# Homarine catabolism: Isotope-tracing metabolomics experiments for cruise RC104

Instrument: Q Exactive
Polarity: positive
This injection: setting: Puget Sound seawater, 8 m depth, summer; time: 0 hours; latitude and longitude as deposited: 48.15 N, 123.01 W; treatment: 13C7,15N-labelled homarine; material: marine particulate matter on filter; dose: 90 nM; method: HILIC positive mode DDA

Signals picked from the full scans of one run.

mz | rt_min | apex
195.138 | 1.90 | 7.2e3
179.064 | 1.90 | 6.6e3
329.243 | 1.93 | 3.7e4
348.201 | 1.93 | 1.1e4
288.180 | 1.93 | 9.7e3
194.154 | 1.93 | 9.4e3
346.258 | 1.93 | 7.9e3
289.248 | 1.96 | 4.0e4
233.102 | 1.96 | 4.0e4
296.170 | 1.96 | 4.0e4
348.165 | 1.96 | 3.6e4
283.175 | 1.96 | 3.4e4
184.170 | 1.96 | 2.7e4
268.139 | 1.96 | 2.7e4
376.196 | 1.96 | 2.5e4
372.274 | 1.96 | 2.1e4
273.094 | 1.96 | 2.0e4
223.118 | 1.96 | 1.8e4
316.223 | 1.96 | 1.2e4
209.138 | 1.96 | 1.2e4
232.110 | 1.96 | 9.3e3
271.118 | 1.96 | 8.8e3
143.070 | 1.96 | 8.0e3
424.217 | 1.96 | 7.7e3
172.133 | 1.98 | 2.6e4
240.144 | 1.98 | 1.5e4
334.186 | 1.98 | 1.4e4
396.801 | 1.98 | 1.1e4
154.123 | 1.98 | 1.0e4
240.232 | 1.98 | 9.0e3
179.128 | 1.98 | 7.8e3
252.117 | 1.98 | 7.6e3
286.165 | 1.98 | 7.5e3
280.139 | 1.98 | 7.4e3
170.154 | 2.00 | 3.1e4
167.107 | 2.00 | 2.6e4
171.138 | 2.00 | 2.0e4
183.102 | 2.00 | 1.7e4
442.228 | 2.00 | 1.5e4
165.091 | 2.00 | 1.0e4
352.160 | 2.00 | 9.2e3
442.259 | 2.03 | 4.1e4
250.120 | 2.03 | 2.4e4
679.511 | 2.03 | 2.1e4
185.117 | 2.03 | 1.4e4
125.096 | 2.03 | 9.7e3
248.185 | 2.03 | 9.7e3
201.160 | 2.03 | 9.6e3
116.107 | 2.03 | 8.7e3
344.206 | 2.03 | 8.3e3
263.142 | 2.05 | 2.4e4
143.107 | 2.05 | 1.4e4
219.057 | 2.08 | 2.9e4
265.154 | 2.08 | 2.7e4
301.212 | 2.08 | 1.2e4
112.062 | 2.08 | 1.0e4
315.228 | 2.08 | 7.9e3
344.299 | 2.08 | 7.4e3
272.149 | 2.08 | 6.9e3
152.128 | 2.10 | 3.1e4
230.175 | 2.10 | 2.7e4
212.164 | 2.10 | 2.6e4
226.128 | 2.10 | 2.5e4
101.079 | 2.10 | 1.4e4
186.149 | 2.10 | 1.3e4
232.174 | 2.10 | 1.2e4
235.080 | 2.10 | 1.1e4
93.022 | 2.10 | 6.6e3
188.128 | 2.13 | 2.4e4
173.128 | 2.13 | 2.4e4
399.126 | 2.13 | 1.1e4
343.295 | 2.15 | 4.2e4
422.202 | 2.15 | 3.2e4
566.427 | 2.15 | 3.0e4
191.091 | 2.15 | 2.9e4
157.134 | 2.15 | 2.1e4
191.139 | 2.15 | 1.0e4
147.113 | 2.15 | 9.7e3
190.050 | 2.15 | 9.2e3
243.123 | 2.15 | 9.1e3
583.454 | 2.15 | 8.5e3
65.027 | 2.15 | 8.4e3
110.072 | 2.15 | 8.3e3
253.152 | 2.15 | 7.6e3
217.104 | 2.17 | 4.1e4
107.071 | 2.17 | 3.1e4
246.206 | 2.17 | 2.9e4
340.761 | 2.17 | 1.6e4
213.146 | 2.17 | 1.2e4
386.202 | 2.17 | 1.2e4
498.401 | 2.17 | 1.2e4
182.139 | 2.17 | 1.1e4
139.050 | 2.17 | 1.0e4
333.206 | 2.17 | 9.6e3
265.128 | 2.17 | 9.0e3
391.209 | 2.17 | 8.5e3
282.154 | 2.20 | 3.1e4
165.112 | 2.20 | 1.2e4
470.322 | 2.20 | 1.1e4
216.095 | 2.20 | 1.1e4
318.181 | 2.20 | 1.0e4
203.107 | 2.20 | 9.6e3
315.195 | 2.20 | 9.3e3
148.993 | 2.20 | 9.0e3
536.165 | 2.20 | 8.4e3
229.191 | 2.20 | 8.1e3
258.170 | 2.20 | 8.0e3
307.117 | 2.22 | 4.1e4
289.128 | 2.22 | 4.0e4
373.244 | 2.22 | 1.3e4
323.170 | 2.22 | 1.2e4
320.243 | 2.22 | 1.2e4
359.133 | 2.22 | 1.0e4
520.355 | 2.22 | 8.6e3
112.051 | 2.22 | 8.0e3
83.056 | 2.24 | 1.5e4
128.107 | 2.24 | 1.3e4
310.186 | 2.24 | 1.2e4
329.120 | 2.24 | 1.2e4
680.515 | 2.24 | 1.0e4
339.165 | 2.24 | 8.5e3
124.095 | 2.24 | 7.5e3
283.138 | 2.27 | 4.0e4
302.207 | 2.27 | 2.8e4
332.218 | 2.27 | 2.0e4
138.091 | 2.27 | 1.8e4
158.118 | 2.27 | 1.5e4
83.066 | 2.27 | 1.5e4
155.118 | 2.27 | 1.3e4
318.227 | 2.27 | 1.3e4
180.102 | 2.27 | 1.2e4
216.096 | 2.27 | 1.2e4
116.107 | 2.27 | 1.1e4
145.133 | 2.27 | 1.0e4
126.091 | 2.27 | 9.9e3
186.185 | 2.27 | 8.2e3
436.342 | 2.27 | 8.0e3
384.403 | 2.27 | 8.0e3
160.133 | 2.27 | 7.0e3
286.212 | 2.29 | 3.5e4
288.144 | 2.29 | 2.7e4
357.238 | 2.29 | 2.3e4
324.228 | 2.29 | 2.2e4
165.139 | 2.29 | 1.3e4
202.107 | 2.29 | 1.3e4
275.175 | 2.29 | 9.5e3
403.254 | 2.29 | 8.0e3
109.076 | 2.29 | 7.6e3
316.212 | 2.32 | 3.4e4
236.149 | 2.32 | 3.3e4
249.127 | 2.32 | 2.2e4
199.040 | 2.32 | 1.7e4
469.338 | 2.32 | 1.7e4
396.186 | 2.32 | 1.7e4
257.149 | 2.32 | 1.6e4
126.055 | 2.32 | 1.6e4
457.338 | 2.32 | 1.5e4
153.091 | 2.32 | 1.3e4
240.171 | 2.32 | 1.0e4
247.165 | 2.32 | 9.6e3
140.107 | 2.32 | 8.3e3
324.165 | 2.34 | 3.7e4
396.274 | 2.34 | 3.6e4
241.104 | 2.34 | 3.0e4
272.197 | 2.34 | 2.4e4
402.233 | 2.34 | 2.1e4
264.144 | 2.34 | 2.1e4
124.076 | 2.34 | 1.9e4
351.216 | 2.34 | 1.5e4
262.165 | 2.34 | 1.5e4
192.123 | 2.34 | 1.0e4
258.279 | 2.34 | 9.9e3
228.172 | 2.37 | 3.9e4
84.058 | 2.37 | 3.8e4
229.107 | 2.37 | 3.8e4
359.229 | 2.37 | 3.7e4
356.254 | 2.37 | 2.2e4
288.191 | 2.37 | 2.0e4
299.220 | 2.37 | 2.0e4
222.133 | 2.37 | 1.8e4
310.149 | 2.37 | 1.7e4
129.102 | 2.37 | 1.6e4
344.254 | 2.37 | 1.6e4
139.075 | 2.37 | 1.6e4
289.212 | 2.37 | 1.5e4
245.149 | 2.37 | 1.5e4
428.212 | 2.37 | 1.4e4
187.144 | 2.37 | 1.4e4
211.097 | 2.37 | 1.4e4
597.433 | 2.37 | 1.3e4
101.060 | 2.37 | 8.9e3
302.159 | 2.37 | 8.8e3
446.260 | 2.37 | 7.8e3
410.202 | 2.39 | 4.1e4
230.138 | 2.39 | 3.6e4
211.144 | 2.39 | 3.6e4
598.418 | 2.39 | 3.5e4
120.081 | 2.39 | 3.4e4
95.086 | 2.39 | 3.2e4
196.154 | 2.39 | 3.1e4
